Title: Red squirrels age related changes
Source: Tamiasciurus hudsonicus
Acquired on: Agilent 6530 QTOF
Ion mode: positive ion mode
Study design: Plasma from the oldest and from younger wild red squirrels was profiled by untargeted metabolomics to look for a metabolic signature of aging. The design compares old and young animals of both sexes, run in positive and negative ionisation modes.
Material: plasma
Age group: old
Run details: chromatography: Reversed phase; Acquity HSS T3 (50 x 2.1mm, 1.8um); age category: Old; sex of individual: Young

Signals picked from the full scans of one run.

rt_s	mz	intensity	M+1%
1294	253.214	5.0e3	-
1294	325.237	4.6e3	-
1295	335.198	1.3e4	-
1295	327.252	7.0e3	-
1295	571.420	6.8e3	38
1295	309.240	6.4e3	30
1295	255.229	5.5e3	18
1295	353.167	2.9e3	-
1295	291.228	2.7e3	-
1296	593.400	7.1e3	37
1296	333.233	2.7e3	-
1296	361.237	2.6e3	-
1296	289.250	4.8e3	-
1296	331.225	3.7e3	-
1296	373.237	3.5e3	-
1296	405.258	3.0e3	-
1297	351.250	7.6e3	-
1297	577.404	4.9e3	44
1297	414.356	2.9e3	-
1297	447.273	5.8e3	33
1298	539.430	1.2e4	36
1298	489.294	3.7e3	-
1298	595.389	3.1e3	32
1298	167.089	2.5e3	-
1298	302.221	5.7e3	-
1298	368.350	3.6e3	39
1299	287.236	1.2e4	24
1299	253.633	8.2e3	35
1299	304.240	6.1e3	-
1299	303.231	4.9e3	-
1299	364.283	4.1e3	-
1299	366.298	3.3e3	-
1299	261.152	2.6e3	-
1299	387.255	4.5e3	39
1300	289.179	7.3e3	-
1300	269.225	4.9e3	26
1300	393.254	3.3e3	-
1300	281.239	2.5e3	-
1301	347.254	1.4e4	25
1301	465.289	2.6e3	-
